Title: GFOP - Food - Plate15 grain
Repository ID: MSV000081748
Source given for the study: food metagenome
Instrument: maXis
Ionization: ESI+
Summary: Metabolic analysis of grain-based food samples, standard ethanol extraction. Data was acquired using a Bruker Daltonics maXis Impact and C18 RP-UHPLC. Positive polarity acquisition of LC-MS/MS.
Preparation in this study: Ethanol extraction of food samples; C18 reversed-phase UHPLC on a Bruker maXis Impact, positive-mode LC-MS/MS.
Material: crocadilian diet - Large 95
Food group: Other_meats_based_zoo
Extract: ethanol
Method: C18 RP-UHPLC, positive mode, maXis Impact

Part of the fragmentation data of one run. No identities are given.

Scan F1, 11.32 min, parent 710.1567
# m/z (Th)	Int.
117.0916	999
157.1199	491
244.1601	565
351.2238	464
445.2739	486
447.2931	635
475.2987	521
563.3728	469
621.4080	692
679.4555	521

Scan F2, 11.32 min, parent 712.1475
# m/z (Th)	Int.
157.1224	68
389.2437	69
409.2621	107
438.2804	73
447.2884	91
475.3031	124
563.3778	84
599.4951	114
621.4111	95
712.1442	999

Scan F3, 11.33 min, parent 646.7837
# m/z (Th)	Int.
117.0883	472
389.2444	789
409.2629	663
447.2876	999
467.3070	820
496.3241	409
505.3269	997
563.3635	530
621.4185	666
622.4120	406

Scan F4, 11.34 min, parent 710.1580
# m/z (Th)	Int.
117.0887	999
175.1294	419
186.1227	283
215.1423	307
388.2418	312
389.2496	286
505.3340	289
621.4161	302
637.4090	379
695.4424	294

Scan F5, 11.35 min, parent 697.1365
# m/z (Th)	Int.
108.0868	63
175.1302	59
453.2917	59
482.3113	77
599.4991	190
600.4983	144
601.5059	75
679.4608	74
695.4659	77
697.1323	999

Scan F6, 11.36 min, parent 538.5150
# m/z (Th)	Int.
252.2669	110
253.2708	33
256.2587	20
264.2662	999
265.2692	214
266.2717	28
282.2780	213
283.2781	25
520.5128	40
521.5143	18

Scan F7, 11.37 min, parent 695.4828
# m/z (Th)	Int.
186.1216	409
263.2372	364
424.2641	301
489.3116	271
505.3274	373
511.3298	325
577.5215	400
599.4926	999
600.4928	439
621.4206	340

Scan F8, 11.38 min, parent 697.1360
# m/z (Th)	Int.
117.0918	38
366.2215	34
389.2406	34
482.3145	37
575.4993	41
599.4981	76
601.5107	39
621.4474	32
695.4448	37
697.1326	999

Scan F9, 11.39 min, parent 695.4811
# m/z (Th)	Int.
117.0909	653
172.1071	541
233.1765	533
337.2733	541
453.3003	537
511.3328	471
599.5011	999
601.5117	484
651.4219	506
679.4587	581

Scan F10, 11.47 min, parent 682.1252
# m/z (Th)	Int.
117.0920	76
282.2784	267
300.2834	105
402.2540	62
467.2989	61
648.6255	60
666.6321	269
667.6351	63
679.4280	65
682.1237	999

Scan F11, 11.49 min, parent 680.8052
# m/z (Th)	Int.
175.1320	285
264.2672	552
282.2755	999
300.2861	605
384.3792	297
491.3165	385
607.3987	359
648.6264	454
666.6345	670
667.6342	343

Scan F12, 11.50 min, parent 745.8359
# m/z (Th)	Int.
175.1423	40
215.1432	43
313.2790	40
468.2861	48
497.3127	54
526.3350	39
603.5352	62
739.4639	41
743.4463	47
745.8317	999

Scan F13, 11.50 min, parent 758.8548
# m/z (Th)	Int.
108.0862	168
117.0895	275
184.0720	999
186.1209	178
307.2602	117
403.2405	114
490.3080	197
493.2917	121
548.3550	190
679.4454	169

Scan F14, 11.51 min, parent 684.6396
# m/z (Th)	Int.
264.2696	66
282.2759	215
283.2788	84
300.2867	101
666.6310	234
667.6355	80
682.1210	575
682.4574	999
682.7912	563
683.1267	275

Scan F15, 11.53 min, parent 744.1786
# m/z (Th)	Int.
117.0907	899
157.1183	743
175.1293	712
306.2757	821
371.2357	774
409.2632	999
467.3024	921
599.5043	952
623.3776	721
737.4919	875

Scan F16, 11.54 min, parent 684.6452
# m/z (Th)	Int.
264.2663	101
282.2754	281
300.2869	147
648.6161	55
666.6310	255
667.6343	109
682.1218	835
682.4589	999
682.7903	641
683.1270	351

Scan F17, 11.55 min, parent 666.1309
# m/z (Th)	Int.
351.2257	426
380.2422	536
389.2425	613
409.2631	658
438.2788	999
447.2936	834
505.3257	753
563.3722	485
621.4119	628
648.6158	433

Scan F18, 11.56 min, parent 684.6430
# m/z (Th)	Int.
264.2653	151
282.2754	221
300.2827	104
666.6321	255
667.6367	165
682.1205	999
682.4550	917
682.7917	626
683.1269	283
684.6467	80

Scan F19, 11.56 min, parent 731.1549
# m/z (Th)	Int.
157.1194	47
184.0714	193
409.2662	55
447.2940	38
460.8003	53
467.3119	38
504.8265	36
671.5538	43
728.4495	42
731.1486	999

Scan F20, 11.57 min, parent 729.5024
# m/z (Th)	Int.
99.0802	358
184.0701	999
337.1646	261
409.2647	314
433.2748	264
438.2856	267
447.2899	474
475.3004	336
496.3216	380
533.3439	408

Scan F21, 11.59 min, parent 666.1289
# m/z (Th)	Int.
157.1023	532
175.1299	676
389.2517	643
409.2621	612
438.2789	999
447.2872	643
467.3030	794
505.3299	733
563.3763	567
621.4124	848

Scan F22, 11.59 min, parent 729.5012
# m/z (Th)	Int.
117.0895	337
175.1333	426
184.0732	999
402.2570	396
417.2619	355
446.2860	477
447.2815	674
489.3143	389
562.3576	400
726.4810	562

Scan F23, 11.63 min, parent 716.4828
# m/z (Th)	Int.
282.2787	69
306.2752	190
366.2195	53
424.2712	44
496.3254	76
577.5166	252
578.5135	84
599.4992	143
621.4731	64
716.4778	999

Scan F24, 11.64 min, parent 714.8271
# m/z (Th)	Int.
282.2748	601
306.2776	805
389.2426	265
395.2413	275
409.2613	243
575.5019	314
577.5136	999
578.5213	341
599.4955	454
680.4537	245

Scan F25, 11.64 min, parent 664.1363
# m/z (Th)	Int.
186.1216	558
371.2375	594
380.2437	817
389.2480	605
409.2620	573
438.2838	999
447.2816	814
505.3262	617
563.3697	720
621.4127	594

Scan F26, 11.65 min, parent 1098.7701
# m/z (Th)	Int.
133.0826	82
177.1122	70
239.1468	68
245.2232	115
263.2348	268
264.2373	93
283.1709	60
307.2604	999
308.2634	173
1098.7660	488

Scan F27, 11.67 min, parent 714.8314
# m/z (Th)	Int.
282.2780	911
306.2715	999
511.3351	387
577.5085	840
578.5244	360
599.4951	362
601.5212	314
621.4175	390
621.4794	366
679.4499	521

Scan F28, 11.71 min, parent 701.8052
# m/z (Th)	Int.
175.1305	93
389.2504	69
402.2539	69
438.2856	46
460.3011	59
467.3055	63
563.3746	50
601.5130	100
701.8036	999

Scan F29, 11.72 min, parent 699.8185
# m/z (Th)	Int.
108.0853	546
123.1142	552
380.2383	488
402.2502	717
433.2663	529
599.4924	999
600.5106	646
601.5154	758
665.4371	635
697.4669	546

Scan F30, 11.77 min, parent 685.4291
# m/z (Th)	Int.
447.2850	7
496.2699	8
497.2695	6
552.3235	7
553.3311	10
563.3738	8
609.3939	12
610.4065	7
665.4489	7
685.4294	999

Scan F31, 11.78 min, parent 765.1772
# m/z (Th)	Int.
101.0702	999
102.0751	58
117.0891	60
175.1330	65
184.0740	187
195.0031	68
457.2346	70
762.4944	98
763.5609	58
765.1765	749

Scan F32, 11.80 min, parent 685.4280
# m/z (Th)	Int.
117.0889	19
215.1401	11
380.2433	25
389.2443	11
409.2627	20
447.2843	11
553.3248	11
563.3701	19
683.4336	15
685.4291	999

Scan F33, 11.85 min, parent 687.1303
# m/z (Th)	Int.
389.2484	51
438.2863	44
447.2877	75
467.3030	45
496.3279	47
505.3310	61
554.3693	38
621.4089	47
685.4299	284
687.1292	999

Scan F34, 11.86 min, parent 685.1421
# m/z (Th)	Int.
380.2394	492
389.2475	741
409.2585	589
438.2831	789
467.3008	476
496.8271	741
505.3334	554
525.3475	656
563.3730	999
679.4484	558

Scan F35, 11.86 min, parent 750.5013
# m/z (Th)	Int.
313.2716	67
395.2423	56
405.2514	48
409.2747	58
496.3272	52
496.8316	49
505.3264	58
695.4565	52
737.4908	54
750.5021	999

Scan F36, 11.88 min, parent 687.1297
# m/z (Th)	Int.
117.0903	49
371.2365	43
409.2613	64
447.2882	51
467.3021	66
496.3173	44
505.3288	53
680.4531	46
685.4295	220
687.1276	999

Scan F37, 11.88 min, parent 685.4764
# m/z (Th)	Int.
186.1212	698
380.2458	669
409.2574	841
438.2871	803
447.2935	999
467.3031	774
496.3331	822
525.8448	698
621.4103	736
679.4493	641

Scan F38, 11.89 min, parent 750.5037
# m/z (Th)	Int.
337.2759	37
388.2442	45
417.7662	40
438.7865	59
475.3000	36
737.4907	59
748.0220	38
750.5028	999

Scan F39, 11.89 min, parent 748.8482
# m/z (Th)	Int.
117.0895	919
233.1706	863
447.2905	999
475.3022	954

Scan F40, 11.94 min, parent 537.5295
# m/z (Th)	Int.
281.2927	184
282.2025	12
282.2771	999
283.2350	12
283.2800	203
284.2856	24
299.3032	280
300.3057	44
381.7932	10
537.5294	32

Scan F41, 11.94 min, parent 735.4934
# m/z (Th)	Int.
99.0788	70
184.0710	293
409.2581	68
433.2330	84
457.2271	136
467.3126	77
467.8148	78
511.3444	64
732.5430	138
735.4936	999

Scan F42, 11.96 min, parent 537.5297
# m/z (Th)	Int.
254.2434	16
281.2916	163
282.2770	999
283.2791	212
284.2891	17
299.3035	222
300.3064	46
537.5316	23

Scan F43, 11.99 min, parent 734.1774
# m/z (Th)	Int.
117.0864	219
184.0719	999
233.1719	219
409.2574	237
433.2330	396
679.4567	269

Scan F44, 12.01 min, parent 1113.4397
# m/z (Th)	Int.
89.0573	95
133.0830	116
245.2245	182
263.2378	214
281.2438	79
307.2610	999
308.2628	173
309.2775	85
1111.8068	79
1113.4425	571

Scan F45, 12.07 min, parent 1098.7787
# m/z (Th)	Int.
133.0848	90
177.1119	60
195.1205	95
245.2220	111
263.2331	230
264.2371	83
307.2608	999
308.2648	229
904.5381	77
1098.7654	610

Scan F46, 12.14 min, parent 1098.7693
# m/z (Th)	Int.
133.0874	104
195.1237	82
239.1482	107
245.2238	138
263.2351	250
307.2601	999
308.2624	211
309.2739	67
904.5348	90
1098.7633	623

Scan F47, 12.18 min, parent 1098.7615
# m/z (Th)	Int.
133.0844	109
239.1490	106
263.2335	255
264.2403	59
281.2464	74
307.2611	999
308.2626	211
525.2872	59
860.5121	67
904.5345	62

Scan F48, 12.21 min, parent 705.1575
# m/z (Th)	Int.
117.0868	790
157.1036	651
438.2798	696
447.2818	999
467.8124	778
496.3183	860
505.3390	721
525.3486	639
621.4111	708
679.4551	980

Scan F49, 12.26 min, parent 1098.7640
# m/z (Th)	Int.
133.0854	62
239.1481	65
245.2238	139
263.2352	246
281.2461	68
307.2614	999
308.2637	244
309.2737	78
905.0253	62
1098.7604	616

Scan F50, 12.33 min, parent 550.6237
# m/z (Th)	Int.
550.5512	85
550.6235	999

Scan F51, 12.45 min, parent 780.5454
# m/z (Th)	Int.
146.9796	865
184.0723	363
575.5062	342
576.5062	122
597.4797	705
598.4822	307
721.4716	720
722.4764	226
778.5344	75
780.5447	999

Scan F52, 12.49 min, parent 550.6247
# m/z (Th)	Int.
298.3444	56
550.6241	999

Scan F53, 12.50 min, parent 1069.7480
# m/z (Th)	Int.
133.0853	136
165.1236	70
239.1476	80
245.2261	111
263.2362	122
307.2618	999
308.2660	232
309.2729	60
821.6065	63
1069.7469	642

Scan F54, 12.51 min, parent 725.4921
# m/z (Th)	Int.
313.2003	109
331.2043	104
409.2632	255
438.2830	127
447.2940	127
467.3025	124
467.8015	114
554.3687	166
621.4069	114
725.4927	999

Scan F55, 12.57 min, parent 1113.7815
# m/z (Th)	Int.
133.0852	170
245.2223	126
263.2377	233
307.2621	999
308.2653	251
309.2726	97
1110.7584	75
1110.8077	77
1111.8152	65
1113.7761	624

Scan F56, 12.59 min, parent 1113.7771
# m/z (Th)	Int.
89.0587	86
133.0863	144
177.1144	77
245.2224	129
263.2369	323
307.2612	999
308.2631	272
927.0658	77
1110.8135	71
1113.7792	739

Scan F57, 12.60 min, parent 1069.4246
# m/z (Th)	Int.
133.0855	114
245.2269	84
263.2400	201
307.2630	999
308.2622	149
309.2719	61
821.5965	56
860.5125	57
1067.7307	74
1069.4159	692

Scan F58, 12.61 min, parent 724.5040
# m/z (Th)	Int.
429.2834	683
438.2764	826
467.3056	947
505.3403	706
525.3441	924
525.8461	834
601.5115	722
623.5012	999

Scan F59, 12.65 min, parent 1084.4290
# m/z (Th)	Int.
133.0872	146
195.1184	70
245.2278	106
263.2344	266
281.2466	88
307.2614	999
308.2650	208
309.2801	74
985.0048	68
1084.4282	740

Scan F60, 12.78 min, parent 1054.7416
# m/z (Th)	Int.
123.1153	65
151.1105	66
245.2244	101
263.2367	214
307.2628	999
308.2644	217
309.2808	80
821.6047	132
839.5978	75
1054.7415	692

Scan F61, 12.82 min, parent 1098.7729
# m/z (Th)	Int.
133.0843	114
149.1356	85
245.2249	198
263.2377	424
307.2615	999
308.2626	267
904.5421	116
905.0449	94
905.5559	73
1098.7690	809

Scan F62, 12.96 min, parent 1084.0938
# m/z (Th)	Int.
133.0849	101
165.1279	54
245.2274	118
263.2339	139
264.2368	59
307.2630	999
308.2696	220
309.2760	54
882.5490	52
1084.0907	613

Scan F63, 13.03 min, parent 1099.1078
# m/z (Th)	Int.
133.0880	156
177.1110	92
195.1199	79
239.1504	78
245.2256	118
263.2360	271
281.2475	78
307.2619	999
308.2637	278
1099.1031	776

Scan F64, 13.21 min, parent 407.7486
# m/z (Th)	Int.
86.0975	379
124.9991	677
163.0143	969
170.9956	312
174.9907	619
184.0732	999
185.0131	401
189.0044	928
258.0029	335
335.1659	435

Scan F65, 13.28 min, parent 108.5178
# m/z (Th)	Int.
57.9372	257
72.9378	358
87.0047	314
88.0048	160
90.9489	550
97.0092	162
99.9473	999
100.9457	125
101.9482	185
106.0153	217
